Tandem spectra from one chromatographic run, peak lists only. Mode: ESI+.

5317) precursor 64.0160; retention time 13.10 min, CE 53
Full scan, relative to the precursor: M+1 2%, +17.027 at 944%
idx,mass/charge,Relative intensity
1,64.0184,100

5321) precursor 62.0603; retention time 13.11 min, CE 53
idx,mass/charge,Relative intensity
1,52.6016,7
2,54.1279,6
3,55.0760,7
4,55.8247,8
5,56.4641,7
6,62.0603,100

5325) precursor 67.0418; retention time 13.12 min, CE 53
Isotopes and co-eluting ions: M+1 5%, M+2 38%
idx,mass/charge,Relative intensity
1,50.2543,100
2,59.3198,94

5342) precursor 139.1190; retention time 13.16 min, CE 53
idx,mass/charge,Relative intensity
1,74.0867,9
2,77.0272,5
3,85.8867,4
4,92.0044,5
5,92.1103,100
6,121.0395,8

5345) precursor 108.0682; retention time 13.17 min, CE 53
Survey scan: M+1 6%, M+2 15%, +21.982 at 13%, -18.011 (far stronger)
idx,mass/charge,Relative intensity
1,58.7710,100
2,71.9308,99
3,80.7518,86

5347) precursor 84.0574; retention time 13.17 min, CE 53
idx,mass/charge,Relative intensity
1,58.0550,78
2,66.9343,79
3,77.9047,75
4,84.0558,100

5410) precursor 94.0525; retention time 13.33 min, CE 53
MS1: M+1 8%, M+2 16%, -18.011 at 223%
idx,mass/charge,Relative intensity
1,52.0185,100
2,52.1869,71
3,86.1511,75
4,94.0527,93

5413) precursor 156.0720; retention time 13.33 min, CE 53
idx,mass/charge,Relative intensity
1,58.0657,43
2,60.0569,100
3,63.0178,53
4,107.0659,17
5,109.0637,45
6,110.0720,21
7,138.0488,24

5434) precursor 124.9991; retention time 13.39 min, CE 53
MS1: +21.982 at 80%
idx,mass/charge,Relative intensity
1,60.0568,100
2,74.9893,40
3,78.0670,83
4,84.0446,49
5,92.0035,65

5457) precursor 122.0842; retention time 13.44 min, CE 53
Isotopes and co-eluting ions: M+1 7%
idx,mass/charge,Relative intensity
1,75.0757,100
2,92.0016,2
3,104.8926,2
4,105.0702,5
5,122.0844,19

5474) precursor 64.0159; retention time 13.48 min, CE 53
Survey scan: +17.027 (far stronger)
idx,mass/charge,Relative intensity
1,51.1177,50
2,55.5997,52
3,56.5833,48
4,64.0185,100

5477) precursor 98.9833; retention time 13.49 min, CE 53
idx,mass/charge,Relative intensity
1,50.5209,67
2,52.5123,71
3,52.7085,68
4,54.5999,85
5,54.6534,77
6,57.1774,78
7,61.2047,84
8,75.5449,84
9,92.0030,100

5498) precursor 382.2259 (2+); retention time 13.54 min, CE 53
idx,mass/charge,Relative intensity
1,56.0497,7
2,70.0653,55
3,83.0605,15
4,84.0809,79
5,86.0601,5
6,86.0963,5
7,92.0029,5
8,93.0448,9
9,110.0714,53
10,129.1023,37
11,156.0771,26
12,169.1334,11
13,186.1234,5
14,382.2266,100

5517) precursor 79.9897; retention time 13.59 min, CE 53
idx,mass/charge,Relative intensity
1,50.7694,100

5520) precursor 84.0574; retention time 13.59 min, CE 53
idx,mass/charge,Relative intensity
1,55.9246,58
2,56.0498,88
3,84.0557,100

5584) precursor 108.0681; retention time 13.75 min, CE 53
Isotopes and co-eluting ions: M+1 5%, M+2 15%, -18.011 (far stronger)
idx,mass/charge,Relative intensity
1,56.4765,69
2,58.9065,88
3,68.7982,85
4,88.4944,87
5,97.5731,88
6,104.4334,100

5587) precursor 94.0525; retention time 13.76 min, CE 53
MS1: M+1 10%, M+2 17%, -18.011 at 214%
idx,mass/charge,Relative intensity
1,52.0185,100
2,58.9256,38
3,67.0190,37
4,92.0039,59
5,94.0526,60

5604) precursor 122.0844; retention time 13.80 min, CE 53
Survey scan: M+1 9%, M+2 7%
idx,mass/charge,Relative intensity
1,75.0757,100
2,79.0543,3
3,81.0446,2
4,91.9999,2
5,105.0700,7
6,122.0845,19

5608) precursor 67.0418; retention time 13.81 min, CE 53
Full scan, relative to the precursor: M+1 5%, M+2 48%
idx,mass/charge,Relative intensity
1,66.0341,83
2,67.0293,100

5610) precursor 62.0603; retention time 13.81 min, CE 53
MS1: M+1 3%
idx,mass/charge,Relative intensity
1,62.0603,100

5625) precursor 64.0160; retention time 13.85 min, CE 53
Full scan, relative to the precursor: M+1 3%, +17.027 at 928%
idx,mass/charge,Relative intensity
1,53.0264,47
2,62.1715,55
3,64.0185,100

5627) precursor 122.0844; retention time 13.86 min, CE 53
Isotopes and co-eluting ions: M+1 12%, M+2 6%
idx,mass/charge,Relative intensity
1,52.9227,4
2,59.0680,30
3,77.0914,100
4,92.0001,11
5,92.0051,11

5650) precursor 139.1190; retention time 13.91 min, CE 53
idx,mass/charge,Relative intensity
1,74.0869,13
2,92.0041,10
3,92.1104,100
4,93.0450,8
5,120.1389,6
6,121.0396,6

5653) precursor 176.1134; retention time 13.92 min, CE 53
idx,mass/charge,Relative intensity
1,111.0812,26
2,129.1047,100
3,143.8506,9
4,159.0769,10

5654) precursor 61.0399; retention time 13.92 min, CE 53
idx,mass/charge,Relative intensity
1,51.8523,8
2,61.0400,100

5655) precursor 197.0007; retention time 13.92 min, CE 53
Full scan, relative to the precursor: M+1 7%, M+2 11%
idx,mass/charge,Relative intensity
1,60.0569,95
2,63.0175,100
3,72.9372,79
4,92.0042,93
5,126.8956,61
6,156.0715,66

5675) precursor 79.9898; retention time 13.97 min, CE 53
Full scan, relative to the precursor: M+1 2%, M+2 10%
idx,mass/charge,Relative intensity
1,52.0187,89
2,53.0217,90
3,58.5330,100

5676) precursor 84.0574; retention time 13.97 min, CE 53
idx,mass/charge,Relative intensity
1,56.0498,75
2,71.9165,61
3,84.0558,100

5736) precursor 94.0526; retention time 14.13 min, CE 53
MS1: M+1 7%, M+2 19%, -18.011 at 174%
idx,mass/charge,Relative intensity
1,50.9951,23
2,52.0186,39
3,92.0013,100
4,94.0525,32

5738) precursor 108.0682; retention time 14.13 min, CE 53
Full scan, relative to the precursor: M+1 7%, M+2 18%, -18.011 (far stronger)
idx,mass/charge,Relative intensity
1,62.4309,71
2,66.5092,64
3,67.6556,75
4,78.0547,67
5,92.0018,100
6,92.7966,70

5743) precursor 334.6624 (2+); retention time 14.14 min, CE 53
idx,mass/charge,Relative intensity
1,56.0500,28
2,61.0112,9
3,70.0654,62
4,83.0607,29
5,84.0808,55
6,92.0000,12
7,92.0050,11
8,93.0447,17
9,110.0714,100
10,130.0868,14
11,248.1376,11
12,334.6625,61
13,358.2109,11
14,464.3363,10

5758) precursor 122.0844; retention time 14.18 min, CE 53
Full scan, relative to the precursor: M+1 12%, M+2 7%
idx,mass/charge,Relative intensity
1,75.0757,100
2,79.0545,3
3,90.9467,3
4,105.0698,13
5,122.0846,19

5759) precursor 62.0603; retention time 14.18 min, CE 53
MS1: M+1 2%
idx,mass/charge,Relative intensity
1,55.1795,8
2,58.1911,7
3,60.0859,8
4,62.0603,100

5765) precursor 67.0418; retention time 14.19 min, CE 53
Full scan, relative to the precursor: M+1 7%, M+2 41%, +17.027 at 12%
idx,mass/charge,Relative intensity
1,50.2421,84
2,56.7603,100

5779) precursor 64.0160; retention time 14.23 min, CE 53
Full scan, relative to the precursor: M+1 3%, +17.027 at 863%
idx,mass/charge,Relative intensity
1,57.3251,40
2,61.5837,36
3,64.0185,100

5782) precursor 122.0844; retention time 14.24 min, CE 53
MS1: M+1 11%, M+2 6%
idx,mass/charge,Relative intensity
1,59.0681,32
2,63.9085,6
3,77.0914,100
4,81.0526,6
5,82.0561,5
6,92.0005,9
7,92.0056,6
8,96.0444,7

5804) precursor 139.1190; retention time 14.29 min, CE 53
idx,mass/charge,Relative intensity
1,72.5078,4
2,74.0868,12
3,92.0025,13
4,92.1103,100

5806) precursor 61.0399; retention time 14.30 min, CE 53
idx,mass/charge,Relative intensity
1,61.0287,21
2,61.0400,100
3,61.0844,48

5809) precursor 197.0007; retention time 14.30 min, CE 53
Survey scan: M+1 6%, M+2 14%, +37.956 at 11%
idx,mass/charge,Relative intensity
1,60.0570,57
2,63.0178,80
3,72.9374,100
4,109.0639,41
5,115.9622,45
6,143.1369,41

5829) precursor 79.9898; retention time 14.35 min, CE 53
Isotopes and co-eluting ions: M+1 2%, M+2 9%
idx,mass/charge,Relative intensity
1,51.3205,100
2,51.9590,89
3,56.0132,90

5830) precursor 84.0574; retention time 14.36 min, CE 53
idx,mass/charge,Relative intensity
1,57.0186,98
2,67.0476,100

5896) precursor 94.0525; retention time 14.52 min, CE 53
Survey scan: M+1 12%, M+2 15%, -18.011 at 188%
idx,mass/charge,Relative intensity
1,52.0186,100
2,66.0339,47
3,67.0419,52
4,81.0984,56
5,94.0528,69

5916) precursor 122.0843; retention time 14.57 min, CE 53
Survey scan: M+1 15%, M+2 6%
idx,mass/charge,Relative intensity
1,75.0757,100
2,105.0698,6
3,122.0845,18

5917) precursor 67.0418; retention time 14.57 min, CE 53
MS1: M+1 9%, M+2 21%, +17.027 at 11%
idx,mass/charge,Relative intensity
1,53.1899,76
2,56.2694,73
3,63.8321,100

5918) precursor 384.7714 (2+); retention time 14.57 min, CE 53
idx,mass/charge,Relative intensity
1,58.0656,15
2,67.0543,8
3,70.0652,18
4,79.0542,6
5,81.0700,25
6,84.0808,48
7,95.0857,5
8,99.0443,5
9,102.0915,100
10,123.1168,11
11,202.1076,11
12,384.7724,98
13,550.5332,4
14,645.5806,4

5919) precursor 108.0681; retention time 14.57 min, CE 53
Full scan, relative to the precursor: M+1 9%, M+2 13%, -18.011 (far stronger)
idx,mass/charge,Relative intensity
1,52.2701,100
2,57.8215,86
3,66.8615,94
4,86.5253,97
5,94.5204,100

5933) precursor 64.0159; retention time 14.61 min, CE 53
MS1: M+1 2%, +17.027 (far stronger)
idx,mass/charge,Relative intensity
1,63.2985,33
2,64.0183,100

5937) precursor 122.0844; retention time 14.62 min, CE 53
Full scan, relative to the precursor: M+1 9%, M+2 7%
idx,mass/charge,Relative intensity
1,56.7344,6
2,56.8720,6
3,59.0679,32
4,60.5697,7
5,61.0647,7
6,69.3953,7
7,77.0913,100
8,92.2598,7

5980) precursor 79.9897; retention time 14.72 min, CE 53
idx,mass/charge,Relative intensity
1,57.9535,100

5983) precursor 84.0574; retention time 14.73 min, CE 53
idx,mass/charge,Relative intensity
1,56.0498,73
2,84.0556,100

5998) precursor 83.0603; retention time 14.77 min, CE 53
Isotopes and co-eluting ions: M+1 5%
idx,mass/charge,Relative intensity
1,81.5067,22
2,83.0604,100

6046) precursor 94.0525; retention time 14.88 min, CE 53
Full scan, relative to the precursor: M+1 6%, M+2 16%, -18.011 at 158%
idx,mass/charge,Relative intensity
1,52.0185,100
2,59.2482,45
3,77.3480,45
4,77.8211,45
5,81.9004,48
6,87.5192,53

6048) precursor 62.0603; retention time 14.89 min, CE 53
idx,mass/charge,Relative intensity
1,50.3256,11
2,54.0068,10
3,54.6363,12
4,62.0603,100

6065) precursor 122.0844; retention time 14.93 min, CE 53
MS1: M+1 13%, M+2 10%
idx,mass/charge,Relative intensity
1,75.0757,100
2,92.0051,6
3,105.0700,9
4,115.9829,3
5,122.0843,18

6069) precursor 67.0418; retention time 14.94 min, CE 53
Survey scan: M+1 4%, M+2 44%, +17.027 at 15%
idx,mass/charge,Relative intensity
1,50.9948,100
2,57.8085,84
3,63.0242,92
4,63.1315,79

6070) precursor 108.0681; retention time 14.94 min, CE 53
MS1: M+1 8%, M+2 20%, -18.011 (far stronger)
idx,mass/charge,Relative intensity
1,67.0289,51
2,67.0415,62
3,90.8600,60
4,92.0039,100
5,105.1006,49

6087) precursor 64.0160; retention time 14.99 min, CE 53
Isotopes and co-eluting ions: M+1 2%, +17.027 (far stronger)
idx,mass/charge,Relative intensity
1,53.2882,38
2,59.8951,42
3,61.6646,40
4,62.0826,39
5,64.0183,100

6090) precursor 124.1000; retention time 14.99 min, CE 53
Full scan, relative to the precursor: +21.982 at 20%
idx,mass/charge,Relative intensity
1,54.8959,7
2,59.0679,31
3,77.0914,100
4,83.0605,8
5,92.0009,12
6,92.9817,8
7,120.0244,6

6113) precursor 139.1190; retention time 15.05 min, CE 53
idx,mass/charge,Relative intensity
1,62.0245,7
2,74.0866,16
3,82.0029,6
4,92.1103,100
5,121.0397,9
6,126.8529,6

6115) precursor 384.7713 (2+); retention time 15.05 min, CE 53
idx,mass/charge,Relative intensity
1,58.0653,10
2,67.0544,8
3,70.0653,13
4,73.0283,5
5,79.0543,7
6,81.0700,30
7,84.0808,48
8,85.0650,5
9,99.0438,8
10,102.0914,59
11,123.1168,12
12,145.0499,10
13,202.1078,22
14,384.7732,100

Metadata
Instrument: Thermo Q Exactive Orbitrap
This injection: run type: pooled QC; material: Duodenum; chromatography: HILIC; Merck SeQuant ZIC-HILIC (150 x 2.1 mm, 5 µm)
Project: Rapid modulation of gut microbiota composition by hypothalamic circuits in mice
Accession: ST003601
